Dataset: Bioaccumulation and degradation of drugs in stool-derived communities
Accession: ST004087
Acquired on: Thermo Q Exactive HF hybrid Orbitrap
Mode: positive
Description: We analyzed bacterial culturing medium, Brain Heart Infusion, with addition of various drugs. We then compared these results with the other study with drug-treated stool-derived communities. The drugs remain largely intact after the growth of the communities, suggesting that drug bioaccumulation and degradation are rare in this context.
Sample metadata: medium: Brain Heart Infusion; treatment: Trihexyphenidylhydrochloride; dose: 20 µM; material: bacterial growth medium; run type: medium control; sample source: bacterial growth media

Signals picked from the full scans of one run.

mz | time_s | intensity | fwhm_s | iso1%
361.1980 | 167 | 1.4e6 | 3 | -
502.2509 | 167 | 1.2e6 | 2 | -
170.1651 | 167 | 8.7e5 | 2 | -
432.2086 | 167 | 8.3e5 | 6 | -
241.1295 | 167 | 4.5e5 | 4 | -
230.1861 | 167 | 4.2e6 | 2 | -
340.1979 | 167 | 3.9e6 | 3 | 17
263.1062 | 167 | 2.5e6 | 2 | -
364.1615 | 167 | 2.4e6 | 2 | -
357.2496 | 167 | 1.8e6 | 4 | -
423.2603 | 167 | 1.3e6 | 2 | -
265.0849 | 167 | 1.3e6 | 3 | -
303.1454 | 167 | 8.8e5 | 2 | -
454.1932 | 167 | 6.0e5 | 2 | -
184.0733 | 167 | 4.2e6 | 2 | -
389.2031 | 167 | 3.0e6 | 2 | -
656.3804 | 167 | 3.0e6 | 3 | 26
252.1709 | 167 | 2.2e6 | 3 | -
125.0003 | 167 | 2.1e6 | 2 | -
519.2291 | 167 | 2.1e6 | 2 | -
256.9522 | 167 | 1.8e6 | 2 | -
328.6935 | 167 | 1.8e6 | 2 | -
198.1236 | 167 | 1.8e6 | 2 | -
64.7776 | 167 | 1.5e6 | 2 | -
289.1509 | 167 | 1.2e6 | 5 | -
64.7787 | 167 | 1.0e6 | 2 | -
467.2616 | 167 | 9.5e5 | 3 | -
296.0656 | 167 | 8.7e5 | 2 | -
573.2875 | 167 | 8.4e5 | 2 | -
424.2192 | 167 | 7.8e5 | 3 | -
333.1658 | 167 | 7.1e5 | 3 | -
442.2774 | 167 | 5.7e5 | 7 | -
449.2243 | 167 | 5.4e5 | 3 | -
253.1294 | 167 | 5.4e5 | 4 | -
136.0618 | 167 | 5.2e5 | 6 | -
545.3083 | 168 | 2.4e6 | 2 | -
477.2196 | 168 | 2.2e6 | 2 | -
329.1821 | 168 | 1.8e6 | 3 | -
118.0653 | 168 | 1.7e6 | 24 | -
433.1928 | 168 | 1.1e6 | 2 | -
612.3003 | 168 | 1.0e6 | 1 | -
650.3672 | 168 | 9.2e5 | 2 | -
440.2252 | 168 | 8.3e5 | 2 | -
438.2537 | 168 | 7.9e5 | 3 | -
98.9847 | 168 | 6.5e5 | 1 | -
523.2259 | 168 | 5.5e5 | 2 | -
109.0690 | 168 | 4.1e6 | 2 | -
359.2653 | 168 | 3.7e6 | 6 | 22
83.0608 | 168 | 1.3e6 | 2 | -
608.2957 | 168 | 1.3e6 | 2 | -
342.0700 | 168 | 9.2e5 | 2 | -
239.1391 | 168 | 9.0e5 | 4 | -
598.3924 | 168 | 9.0e5 | 3 | -
292.1501 | 168 | 8.9e5 | 4 | -
780.4972 | 168 | 8.0e5 | 3 | -
297.1081 | 168 | 7.8e5 | 2 | -
303.1550 | 168 | 6.9e5 | 3 | -
394.1275 | 168 | 4.9e5 | 2 | -
836.9293 | 168 | 4.8e5 | 2 | -
333.1921 | 168 | 2.6e6 | 3 | -
588.2991 | 168 | 1.6e6 | 3 | 37
325.0430 | 168 | 1.5e6 | 2 | -
606.2620 | 168 | 1.2e6 | 1 | -
227.1027 | 168 | 1.2e6 | 3 | -
390.1978 | 168 | 1.0e6 | 2 | -
245.1262 | 168 | 9.0e5 | 2 | -
61.0317 | 168 | 8.4e5 | 2 | -
61.0326 | 168 | 7.8e5 | 2 | -
423.2352 | 168 | 7.1e5 | 5 | -
213.0159 | 168 | 5.6e5 | 2 | -
72.0511 | 168 | 4.9e5 | 4 | -
429.2902 | 168 | 4.3e5 | 3 | -
259.1415 | 168 | 4.3e5 | 2 | -
63.2592 | 168 | 3.7e5 | 2 | -
362.1557 | 169 | 2.5e6 | 3 | -
319.1400 | 169 | 2.3e6 | 2 | -
274.1396 | 169 | 1.5e6 | 6 | -
398.2037 | 169 | 1.3e6 | 3 | -
299.1004 | 169 | 8.7e5 | 2 | -
155.0427 | 169 | 8.6e5 | 2 | -
226.1550 | 169 | 8.5e5 | 4 | -
408.1978 | 169 | 8.4e5 | 6 | -
359.1560 | 169 | 8.3e5 | 1 | -
134.0579 | 169 | 8.3e5 | 2 | -
531.2769 | 169 | 8.1e5 | 3 | -
504.2298 | 169 | 8.0e5 | 4 | -
65.0485 | 169 | 7.2e5 | 4 | -
98.0240 | 169 | 6.8e5 | 2 | -
391.1822 | 169 | 6.6e5 | 7 | -
377.2036 | 169 | 6.5e5 | 2 | -
415.2270 | 169 | 5.8e5 | 2 | -
72.0499 | 169 | 5.4e5 | 5 | -
430.2771 | 169 | 5.1e5 | 5 | -
63.2034 | 169 | 4.4e5 | 2 | -
414.2098 | 169 | 4.3e5 | 2 | -
631.3233 | 169 | 4.4e6 | 2 | 31
385.1290 | 169 | 3.2e6 | 2 | 21
151.0794 | 169 | 2.5e6 | 2 | -
302.1349 | 169 | 2.0e6 | 3 | -
199.0826 | 169 | 1.4e6 | 2 | -
149.0575 | 169 | 1.2e6 | 2 | -
436.2405 | 169 | 1.1e6 | 3 | -
74.0242 | 169 | 1.0e6 | 3 | -
387.1987 | 169 | 9.5e5 | 2 | -
460.3132 | 169 | 8.0e5 | 7 | -
239.1505 | 169 | 8.0e5 | 3 | -
660.3194 | 169 | 7.9e5 | 3 | -
457.2403 | 169 | 7.5e5 | 2 | -
150.0761 | 169 | 7.3e5 | 2 | -
131.0340 | 169 | 7.0e5 | 2 | -
377.2212 | 169 | 6.6e5 | 2 | -
486.2330 | 169 | 6.5e5 | 2 | -
346.1611 | 169 | 6.3e5 | 3 | -
337.1607 | 169 | 6.2e5 | 2 | -
65.0495 | 169 | 6.1e5 | 3 | -
243.1703 | 169 | 5.3e5 | 2 | -
67.2896 | 169 | 3.8e5 | 2 | -
188.1758 | 170 | 4.6e6 | 2 | 7
389.2507 | 170 | 3.6e6 | 2 | 15
201.0871 | 170 | 2.8e6 | 2 | -
678.3207 | 170 | 2.5e6 | 2 | 26
275.1253 | 170 | 1.9e6 | 2 | -
343.1727 | 170 | 1.8e6 | 2 | -
620.2773 | 170 | 1.8e6 | 2 | -
453.2456 | 170 | 1.4e6 | 4 | -
402.2714 | 170 | 1.4e6 | 3 | -
393.2244 | 170 | 1.2e6 | 2 | -
384.1880 | 170 | 1.2e6 | 2 | -
395.2292 | 170 | 8.3e5 | 2 | -
417.1981 | 170 | 7.7e5 | 4 | -
412.2193 | 170 | 5.8e5 | 3 | -
422.2396 | 170 | 5.5e5 | 2 | -
171.0764 | 170 | 5.2e5 | 2 | -
343.1614 | 170 | 4.8e5 | 2 | -
124.0395 | 170 | 3.6e5 | 5 | -
478.2672 | 170 | 3.2e5 | 2 | -
159.0765 | 170 | 4.9e6 | 3 | -
359.2403 | 170 | 3.9e6 | 5 | 19
301.1507 | 170 | 3.2e6 | 2 | 16
238.1551 | 170 | 3.1e6 | 2 | -
282.1184 | 170 | 2.7e6 | 4 | 10
566.2936 | 170 | 2.4e6 | 2 | 33
373.2559 | 170 | 1.8e6 | 3 | -
428.2866 | 170 | 1.5e6 | 4 | -
379.2090 | 170 | 1.5e6 | 3 | -
359.1926 | 170 | 1.3e6 | 2 | -
248.1242 | 170 | 1.2e6 | 3 | -
419.1776 | 170 | 1.1e6 | 2 | -
218.1863 | 170 | 1.1e6 | 2 | -
370.2087 | 170 | 1.1e6 | 4 | -
332.2377 | 170 | 9.2e5 | 5 | -
189.0870 | 170 | 9.1e5 | 2 | -
354.2138 | 170 | 9.0e5 | 3 | -
371.2403 | 170 | 8.3e5 | 3 | -
186.1236 | 170 | 7.8e5 | 2 | -
254.1501 | 170 | 6.5e5 | 2 | -
388.2192 | 170 | 6.4e5 | 2 | -
458.2973 | 170 | 5.7e5 | 4 | -
352.1979 | 170 | 4.7e5 | 2 | -
360.2240 | 170 | 4.5e5 | 4 | -
212.1031 | 170 | 4.1e5 | 2 | -
331.1721 | 170 | 3.8e5 | 2 | -
473.3087 | 170 | 3.6e5 | 4 | -
326.1824 | 170 | 4.3e6 | 2 | 15
203.1392 | 170 | 3.7e6 | 2 | -
204.0980 | 170 | 2.8e6 | 2 | -
458.2243 | 170 | 2.4e6 | 2 | -
364.1536 | 170 | 1.9e6 | 2 | -
131.1293 | 170 | 1.9e6 | 2 | -
415.1938 | 170 | 1.7e6 | 2 | -
212.1394 | 170 | 1.7e6 | 2 | -
283.6504 | 170 | 1.7e6 | 2 | 31
198.0527 | 170 | 1.7e6 | 2 | -
447.2274 | 170 | 1.6e6 | 2 | 43
345.1770 | 170 | 1.5e6 | 3 | -
408.2343 | 170 | 1.4e6 | 2 | -
312.1667 | 170 | 1.0e6 | 3 | -
365.2182 | 170 | 8.4e5 | 5 | -
228.1708 | 170 | 8.2e5 | 2 | -
99.3036 | 170 | 5.8e5 | 2 | -
264.1079 | 170 | 5.8e5 | 3 | -
442.3026 | 170 | 4.6e5 | 2 | -
338.1378 | 170 | 4.2e5 | 2 | -
99.3055 | 170 | 3.8e5 | 2 | -
274.2126 | 171 | 3.2e6 | 2 | -
454.3026 | 171 | 3.0e6 | 3 | 19
227.6549 | 171 | 2.3e6 | 3 | 21
713.4195 | 171 | 2.3e6 | 3 | 40
315.1662 | 171 | 1.8e6 | 2 | -
511.2507 | 171 | 1.4e6 | 3 | -
446.2250 | 171 | 1.2e6 | 2 | -
374.2036 | 171 | 8.5e5 | 3 | -
272.1970 | 171 | 6.2e5 | 4 | -
488.3071 | 171 | 5.0e5 | 3 | -
172.1206 | 171 | 4.7e5 | 4 | -
264.1687 | 171 | 4.6e5 | 3 | -
451.2301 | 171 | 4.6e5 | 3 | -
189.1235 | 171 | 4.3e5 | 4 | -
474.2925 | 171 | 4.2e5 | 4 | -
476.2355 | 171 | 3.7e5 | 3 | -
